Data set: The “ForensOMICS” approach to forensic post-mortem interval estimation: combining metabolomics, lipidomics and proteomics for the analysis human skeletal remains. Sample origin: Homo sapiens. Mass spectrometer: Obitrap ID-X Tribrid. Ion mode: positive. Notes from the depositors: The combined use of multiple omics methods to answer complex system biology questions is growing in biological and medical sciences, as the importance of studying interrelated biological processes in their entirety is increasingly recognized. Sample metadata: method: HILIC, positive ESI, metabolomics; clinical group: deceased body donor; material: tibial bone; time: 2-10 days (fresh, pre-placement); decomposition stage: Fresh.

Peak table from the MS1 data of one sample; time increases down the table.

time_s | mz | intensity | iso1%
167 | 196.108 | 5.7e4 | -
167 | 289.236 | 5.5e4 | -
167 | 414.321 | 5.3e4 | -
167 | 167.117 | 5.2e4 | -
167 | 216.195 | 5.2e4 | -
167 | 228.195 | 5.2e4 | -
167 | 350.326 | 5.0e4 | -
167 | 713.007 | 4.4e4 | -
168 | 199.107 | 2.1e5 | -
168 | 166.086 | 1.5e5 | -
168 | 227.138 | 1.4e5 | -
168 | 120.080 | 1.1e5 | -
168 | 185.128 | 2.9e5 | -
168 | 449.958 | 8.8e4 | -
168 | 413.239 | 7.9e4 | -
168 | 416.214 | 6.7e4 | -
168 | 173.092 | 6.6e4 | -
168 | 341.279 | 6.3e4 | -
168 | 888.108 | 5.9e4 | -
168 | 924.137 | 5.7e4 | -
168 | 186.076 | 5.3e4 | -
168 | 444.280 | 5.1e4 | -
168 | 209.128 | 5.1e4 | -
169 | 427.389 | 1.5e5 | -
169 | 357.176 | 1.2e5 | -
169 | 167.106 | 8.3e4 | -
169 | 290.207 | 8.1e4 | -
169 | 171.112 | 6.8e4 | -
169 | 402.234 | 4.4e4 | -
169 | 169.097 | 6.1e4 | -
169 | 214.155 | 4.4e4 | -
170 | 379.159 | 1.3e5 | -
170 | 197.092 | 9.1e4 | -
170 | 473.299 | 7.6e4 | 64
171 | 173.128 | 1.9e5 | -
171 | 164.093 | 1.6e5 | -
171 | 861.668 | 1.5e5 | -
171 | 449.623 | 1.5e5 | -
171 | 116.070 | 1.4e5 | -
171 | 410.171 | 1.2e5 | -
171 | 282.142 | 1.1e5 | -
171 | 524.708 | 1.0e5 | -
171 | 441.234 | 9.8e4 | -
171 | 305.156 | 9.5e4 | -
171 | 458.623 | 9.3e4 | 71
171 | 125.071 | 8.1e4 | -
171 | 127.058 | 7.5e4 | -
171 | 342.212 | 7.3e4 | -
171 | 866.096 | 6.6e4 | -
171 | 297.153 | 6.6e4 | -
171 | 607.762 | 6.3e4 | -
171 | 229.137 | 5.4e4 | -
171 | 532.333 | 4.5e4 | -
171 | 525.042 | 4.5e4 | -
172 | 138.055 | 4.6e4 | -
172 | 228.134 | 3.1e5 | -
172 | 507.244 | 1.8e5 | -
172 | 250.116 | 1.7e5 | -
172 | 210.123 | 1.2e5 | -
172 | 487.975 | 6.1e4 | 107
172 | 280.126 | 5.7e4 | -
172 | 258.144 | 5.4e4 | -
172 | 350.232 | 5.2e4 | -
172 | 463.216 | 4.9e4 | -
173 | 173.461 | 3.2e5 | -
173 | 284.160 | 1.8e5 | -
173 | 323.168 | 1.7e5 | -
173 | 301.186 | 9.4e4 | -
173 | 346.277 | 8.9e4 | -
173 | 517.324 | 8.5e4 | 77
173 | 405.274 | 8.2e4 | -
173 | 224.100 | 7.3e4 | -
173 | 198.148 | 7.1e4 | -
173 | 215.138 | 6.5e4 | -
173 | 212.139 | 6.4e4 | -
173 | 167.117 | 6.1e4 | -
173 | 274.139 | 5.3e4 | -
173 | 254.149 | 5.3e4 | -
173 | 103.955 | 5.0e4 | -
173 | 254.113 | 4.3e4 | -
174 | 238.116 | 2.9e5 | -
174 | 174.112 | 1.5e5 | -
174 | 219.174 | 1.3e5 | -
174 | 553.688 | 7.5e4 | -
174 | 198.123 | 7.2e4 | -
174 | 202.118 | 4.7e4 | -
174 | 532.001 | 4.6e4 | -
174 | 172.096 | 1.0e5 | -
174 | 262.179 | 7.9e4 | -
174 | 184.985 | 7.8e4 | -
174 | 142.086 | 6.7e4 | -
174 | 149.071 | 6.2e4 | -
174 | 598.084 | 6.1e4 | -
174 | 357.142 | 6.0e4 | -
174 | 569.068 | 5.8e4 | -
174 | 171.076 | 5.7e4 | -
174 | 502.648 | 4.6e4 | -
174 | 467.802 | 4.5e4 | -
175 | 114.055 | 1.2e5 | -
176 | 399.358 | 2.6e5 | -
176 | 199.071 | 1.8e5 | -
176 | 524.003 | 1.4e5 | -
176 | 303.202 | 1.4e5 | -
176 | 821.569 | 1.4e5 | -
176 | 799.000 | 1.3e5 | -
176 | 118.086 | 1.3e5 | -
176 | 776.987 | 1.2e5 | -
176 | 721.505 | 1.1e5 | 54
176 | 184.108 | 1.1e5 | -
176 | 276.155 | 1.0e5 | -
176 | 142.049 | 1.0e5 | -
176 | 269.074 | 1.0e5 | -
176 | 740.462 | 8.9e4 | -
176 | 269.053 | 8.8e4 | -
176 | 239.100 | 7.5e4 | -
176 | 236.063 | 7.3e4 | -
176 | 130.086 | 6.3e4 | -
176 | 923.636 | 6.1e4 | -
176 | 372.224 | 5.9e4 | -
176 | 203.102 | 5.5e4 | -
176 | 540.446 | 5.5e4 | -
176 | 612.425 | 5.4e4 | -
176 | 371.240 | 5.4e4 | -
176 | 685.563 | 5.4e4 | -
176 | 369.177 | 4.5e4 | -
176 | 379.248 | 4.4e4 | -
176 | 300.289 | 2.6e5 | 20
176 | 908.063 | 2.5e5 | -
176 | 127.050 | 2.4e5 | -
176 | 471.795 | 2.3e5 | -
176 | 328.186 | 1.7e5 | -
176 | 579.826 | 1.5e5 | -
176 | 521.334 | 1.2e5 | -
176 | 349.183 | 9.3e4 | -
176 | 110.060 | 9.2e4 | -
176 | 483.878 | 9.2e4 | -
176 | 225.123 | 8.9e4 | -
176 | 492.815 | 8.8e4 | -
176 | 459.190 | 7.0e4 | -
176 | 327.227 | 7.0e4 | -
176 | 800.558 | 6.9e4 | -
176 | 539.012 | 5.7e4 | -
176 | 207.087 | 5.3e4 | -
177 | 282.278 | 1.4e5 | -
177 | 220.117 | 6.3e4 | -
177 | 481.172 | 5.3e4 | -
177 | 120.055 | 5.0e4 | -
177 | 351.166 | 4.8e4 | -
177 | 350.168 | 1.2e5 | -
177 | 324.152 | 9.7e4 | -
177 | 139.123 | 9.6e4 | -
177 | 302.170 | 7.6e4 | -
177 | 597.714 | 6.3e4 | -
177 | 183.076 | 6.0e4 | -
177 | 206.165 | 5.1e4 | -
177 | 487.251 | 4.6e4 | -
178 | 907.561 | 2.6e5 | 59
178 | 286.139 | 2.2e5 | -
178 | 343.161 | 2.2e5 | -
178 | 160.096 | 1.7e5 | -
178 | 362.253 | 1.5e5 | -
178 | 254.113 | 1.3e5 | -
178 | 308.157 | 1.2e5 | -
178 | 384.236 | 9.5e4 | -
178 | 294.142 | 5.2e4 | -
178 | 640.403 | 3.3e5 | 110
178 | 929.574 | 2.8e5 | 75
178 | 365.143 | 2.3e5 | 29
178 | 155.081 | 2.2e5 | -
178 | 951.588 | 1.7e5 | 89
178 | 286.175 | 1.6e5 | -
178 | 308.121 | 1.3e5 | -
178 | 344.192 | 1.2e5 | -
178 | 865.039 | 1.1e5 | -
178 | 401.214 | 1.1e5 | -
178 | 393.210 | 9.6e4 | -
178 | 166.086 | 7.7e4 | -
178 | 909.066 | 6.5e4 | -
178 | 326.232 | 5.9e4 | -
178 | 454.229 | 5.6e4 | -
178 | 298.139 | 5.4e4 | -
178 | 578.369 | 4.4e4 | -
180 | 300.155 | 1.3e5 | -
180 | 655.747 | 1.0e5 | 85
180 | 421.169 | 7.7e4 | -
180 | 173.461 | 2.8e5 | -
180 | 655.413 | 2.1e5 | -
180 | 322.137 | 8.2e4 | -
180 | 324.116 | 5.7e4 | -
180 | 399.187 | 5.1e4 | -
181 | 684.429 | 1.0e5 | 97
181 | 952.589 | 5.7e4 | -
181 | 472.276 | 5.3e4 | -
181 | 214.118 | 2.5e5 | -
181 | 225.123 | 2.3e5 | -
181 | 197.128 | 2.0e5 | -
181 | 669.754 | 1.4e5 | 89
181 | 134.071 | 1.3e5 | -
181 | 462.291 | 8.6e4 | -
181 | 973.601 | 7.6e4 | 104
